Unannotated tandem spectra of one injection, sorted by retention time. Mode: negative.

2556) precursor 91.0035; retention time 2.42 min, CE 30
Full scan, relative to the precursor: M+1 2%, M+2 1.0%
44.9981 | 100

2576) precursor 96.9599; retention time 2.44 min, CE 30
78.9590 | 5 / 96.9599 | 100

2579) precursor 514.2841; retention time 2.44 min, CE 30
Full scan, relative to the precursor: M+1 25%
122.6890 | 2 / 176.8649 | 3 / 514.2827 | 100

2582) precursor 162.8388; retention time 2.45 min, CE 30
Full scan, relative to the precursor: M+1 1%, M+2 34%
54.0467 | 1 / 59.0137 | 1 / 73.0295 | 1 / 91.0550 | 1 / 119.0500 | 1
162.8387 | 100

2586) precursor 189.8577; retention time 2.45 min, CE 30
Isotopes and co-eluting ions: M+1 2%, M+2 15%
61.9882 | 10 / 102.9486 | 13 / 127.8698 | 1 / 143.8648 | 100 / 146.9383 | 5
161.8755 | 24 / 189.8577 | 16

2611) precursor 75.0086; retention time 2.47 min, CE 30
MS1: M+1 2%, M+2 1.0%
72.9930 | 2 / 75.0086 | 100

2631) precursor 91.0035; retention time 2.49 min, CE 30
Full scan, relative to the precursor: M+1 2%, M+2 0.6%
44.9981 | 100

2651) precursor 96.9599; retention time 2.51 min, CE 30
78.9589 | 5 / 96.9599 | 100

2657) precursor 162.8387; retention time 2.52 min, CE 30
45.0517 | 1 / 73.0295 | 1 / 74.9537 | 1 / 79.9573 | 1 / 85.0297 | 1
91.0550 | 1 / 119.0505 | 1 / 162.8388 | 100

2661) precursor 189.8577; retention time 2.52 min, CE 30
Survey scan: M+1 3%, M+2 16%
61.9883 | 10 / 102.9486 | 14 / 127.8703 | 1 / 143.8648 | 100 / 146.9383 | 5
161.8755 | 25 / 189.8577 | 16

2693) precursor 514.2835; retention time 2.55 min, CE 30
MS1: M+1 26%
57.1435 | 4 / 104.2703 | 2 / 165.2718 | 2 / 292.9604 | 2 / 514.2825 | 100

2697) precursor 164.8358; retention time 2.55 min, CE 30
79.9568 | 2 / 119.0504 | 2 / 147.0449 | 10 / 164.8358 | 100

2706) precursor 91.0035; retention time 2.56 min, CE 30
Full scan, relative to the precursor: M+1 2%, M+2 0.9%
44.9981 | 100

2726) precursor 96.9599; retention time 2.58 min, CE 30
78.9589 | 5 / 96.9599 | 100

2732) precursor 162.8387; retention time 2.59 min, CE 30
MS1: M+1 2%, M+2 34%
59.0137 | 1 / 73.0292 | 1 / 91.0550 | 1 / 119.0499 | 1 / 162.8387 | 100

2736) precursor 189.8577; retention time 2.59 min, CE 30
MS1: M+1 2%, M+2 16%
61.9882 | 10 / 102.9486 | 13 / 127.8706 | 1 / 141.8681 | 1 / 143.8648 | 100
146.9383 | 5 / 161.8755 | 24 / 189.8576 | 16

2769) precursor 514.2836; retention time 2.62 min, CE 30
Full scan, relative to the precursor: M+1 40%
55.0558 | 3 / 217.9122 | 3 / 260.0045 | 3 / 377.8707 | 3 / 514.2825 | 100

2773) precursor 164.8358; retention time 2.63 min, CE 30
59.9087 | 2 / 80.9654 | 2 / 147.0450 | 11 / 164.8359 | 100

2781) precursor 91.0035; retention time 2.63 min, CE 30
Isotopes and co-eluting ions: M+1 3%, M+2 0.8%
44.9981 | 100

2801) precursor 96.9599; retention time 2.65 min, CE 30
78.9589 | 5 / 96.9599 | 100

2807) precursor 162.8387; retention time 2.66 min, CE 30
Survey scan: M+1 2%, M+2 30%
55.9240 | 1 / 59.0137 | 1 / 73.0294 | 1 / 79.9571 | 2 / 91.0550 | 1
110.0674 | 1 / 119.0498 | 1 / 162.8387 | 100

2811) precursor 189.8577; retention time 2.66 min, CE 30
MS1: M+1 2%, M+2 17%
61.9882 | 10 / 102.9485 | 12 / 127.8701 | 1 / 143.8647 | 100 / 145.8986 | 1
146.9383 | 4 / 161.8754 | 25 / 189.8577 | 15

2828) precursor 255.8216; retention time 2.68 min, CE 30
65.4908 | 4 / 79.9573 | 5 / 187.1103 | 4 / 219.8450 | 100

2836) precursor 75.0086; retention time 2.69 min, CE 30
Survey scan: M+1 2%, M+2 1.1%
72.9929 | 1 / 75.0085 | 100

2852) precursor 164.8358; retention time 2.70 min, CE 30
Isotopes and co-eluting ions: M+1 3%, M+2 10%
72.9931 | 2 / 98.1192 | 2 / 120.0454 | 2 / 137.1117 | 2 / 147.0447 | 14
164.8357 | 100

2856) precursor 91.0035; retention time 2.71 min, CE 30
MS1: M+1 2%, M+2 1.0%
44.9981 | 100

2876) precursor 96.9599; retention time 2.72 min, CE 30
78.9589 | 5 / 96.9599 | 100

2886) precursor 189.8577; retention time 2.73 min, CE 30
61.9882 | 10 / 102.9486 | 12 / 127.0760 | 2 / 127.8699 | 1 / 143.8648 | 100
145.8990 | 1 / 146.9382 | 4 / 161.8754 | 26 / 189.8576 | 17

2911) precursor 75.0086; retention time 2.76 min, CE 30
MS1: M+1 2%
72.9930 | 2 / 75.0086 | 100

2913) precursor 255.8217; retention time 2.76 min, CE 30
51.5324 | 3 / 68.2114 | 3 / 219.8178 | 5 / 219.8450 | 100 / 219.8708 | 6

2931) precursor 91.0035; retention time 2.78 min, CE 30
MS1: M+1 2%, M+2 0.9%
44.9981 | 100

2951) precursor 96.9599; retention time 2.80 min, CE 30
78.9589 | 6 / 96.9599 | 100

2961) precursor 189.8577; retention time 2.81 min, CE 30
61.9883 | 10 / 99.0815 | 2 / 102.9486 | 11 / 127.0762 | 10 / 127.8702 | 1
143.8648 | 100 / 145.0871 | 1 / 145.8985 | 1 / 146.9384 | 5 / 161.8755 | 26
171.0662 | 2 / 189.8577 | 16

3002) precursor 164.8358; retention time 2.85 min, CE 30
77.0731 | 1 / 147.0451 | 9 / 164.8358 | 100

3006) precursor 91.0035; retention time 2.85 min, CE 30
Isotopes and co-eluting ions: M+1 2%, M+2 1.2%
44.9981 | 100

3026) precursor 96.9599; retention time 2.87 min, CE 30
78.9589 | 6 / 96.9599 | 100

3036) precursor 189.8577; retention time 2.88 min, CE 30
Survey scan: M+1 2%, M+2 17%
61.9882 | 11 / 102.9485 | 13 / 127.0761 | 1 / 127.8697 | 1 / 143.8648 | 100
145.8987 | 1 / 146.9384 | 5 / 161.8755 | 34 / 189.8577 | 18

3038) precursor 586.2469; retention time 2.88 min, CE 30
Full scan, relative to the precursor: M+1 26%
221.0771 | 8 / 230.7396 | 8 / 264.9384 | 9 / 327.1667 | 16 / 396.1868 | 10
414.1972 | 25 / 464.1782 | 79 / 476.1764 | 89 / 492.3622 | 9 / 494.1877 | 100
538.2234 | 15 / 550.2240 | 18 / 568.2332 | 78 / 586.2464 | 19

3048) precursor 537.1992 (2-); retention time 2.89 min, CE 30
127.0511 | 100 / 128.0352 | 11 / 161.0565 | 5 / 211.0352 | 12 / 225.0511 | 35
241.0463 | 7 / 299.1362 | 6 / 343.1611 | 8 / 364.1457 | 6 / 369.1257 | 7
376.1301 | 5 / 376.6294 | 5 / 390.1285 | 5 / 391.1357 | 9 / 433.1536 | 7
455.1652 | 14 / 455.6675 | 6 / 477.1771 | 9 / 525.1950 | 5 / 569.2205 | 11
623.2434 | 6 / 641.2529 | 11 / 655.2659 | 5 / 685.2785 | 18 / 729.3055 | 12
749.2816 | 5 / 805.3210 | 6 / 849.3425 | 7

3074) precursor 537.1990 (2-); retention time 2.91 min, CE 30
127.0511 | 100 / 128.0353 | 12 / 128.0550 | 12 / 131.0461 | 5 / 161.0567 | 6
211.0363 | 12 / 225.0513 | 33 / 226.0554 | 13 / 281.1273 | 5 / 343.1610 | 6
369.6248 | 7 / 376.6328 | 4 / 377.1333 | 10 / 391.6362 | 4 / 392.1366 | 6
434.1543 | 9 / 441.1634 | 5 / 456.1691 | 12 / 570.2191 | 5 / 642.2533 | 6
643.2556 | 5 / 686.2800 | 11 / 687.2821 | 9 / 730.3010 | 5 / 731.3089 | 8
751.2867 | 4 / 806.3281 | 5 / 851.3458 | 5

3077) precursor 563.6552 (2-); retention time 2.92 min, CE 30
122.4213 | 33 / 127.0520 | 71 / 141.2847 | 25 / 183.0475 | 30 / 225.0507 | 34
255.0635 | 34 / 263.5467 | 27 / 353.0510 | 26 / 442.9829 | 24 / 445.6147 | 23
501.2440 | 24 / 525.1967 | 27 / 561.1060 | 29 / 579.1135 | 100 / 759.1702 | 47

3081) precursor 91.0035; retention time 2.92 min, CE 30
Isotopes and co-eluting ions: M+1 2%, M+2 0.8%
44.9981 | 100

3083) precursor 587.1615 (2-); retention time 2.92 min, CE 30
129.6798 | 26 / 205.0815 | 34 / 206.5019 | 30 / 311.1057 | 31 / 337.4652 | 29
467.1239 | 40 / 568.2406 | 42 / 579.1147 | 100 / 661.7916 | 31 / 759.1707 | 52

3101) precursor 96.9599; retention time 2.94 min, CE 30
78.9589 | 6 / 96.9599 | 100

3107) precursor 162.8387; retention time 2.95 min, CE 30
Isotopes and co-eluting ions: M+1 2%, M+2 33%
44.9981 | 1 / 79.9569 | 2 / 91.0551 | 1 / 140.0481 | 1 / 162.8388 | 100

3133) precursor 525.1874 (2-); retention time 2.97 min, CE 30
125.0245 | 33 / 127.0400 | 65 / 145.0506 | 44 / 152.9957 | 10 / 161.0459 | 13
166.0873 | 28 / 233.0664 | 13 / 246.0978 | 8 / 306.1204 | 8 / 408.1493 | 19
413.6534 | 63 / 414.1553 | 23 / 444.6503 | 32 / 445.1573 | 14 / 468.1721 | 100
469.1801 | 15 / 600.2168 | 11 / 601.1948 | 35 / 602.1996 | 8 / 640.2424 | 22
702.2429 | 60 / 703.2404 | 12 / 788.2826 | 50 / 789.2763 | 11 / 830.2822 | 16
831.3003 | 11 / 890.3129 | 19 / 932.3242 | 16

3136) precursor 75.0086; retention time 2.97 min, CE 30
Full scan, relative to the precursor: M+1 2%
72.9930 | 1 / 75.0086 | 100

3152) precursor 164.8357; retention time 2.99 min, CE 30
72.0093 | 2 / 120.9148 | 2 / 147.0445 | 13 / 164.8358 | 100

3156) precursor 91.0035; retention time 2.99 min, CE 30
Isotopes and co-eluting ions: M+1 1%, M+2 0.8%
44.9981 | 100

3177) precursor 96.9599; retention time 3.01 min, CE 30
78.9590 | 6 / 96.9600 | 100

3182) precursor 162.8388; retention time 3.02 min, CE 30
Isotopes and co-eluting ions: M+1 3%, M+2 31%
59.0138 | 1 / 73.0297 | 1 / 79.9572 | 3 / 91.0550 | 1 / 119.0504 | 1
162.8387 | 100

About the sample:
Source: Mus musculus
MS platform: Thermo Orbitrap Exploris 120
Preparation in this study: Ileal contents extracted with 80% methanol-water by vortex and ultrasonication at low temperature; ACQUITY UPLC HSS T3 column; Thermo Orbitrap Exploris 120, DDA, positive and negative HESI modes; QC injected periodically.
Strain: C57BL/6J
Time: 8 weeks
Treatment: saline control (gavage)
Extract: 80% methanol-water
Dose: 0 mg/kg
Material: ileal contents
Study: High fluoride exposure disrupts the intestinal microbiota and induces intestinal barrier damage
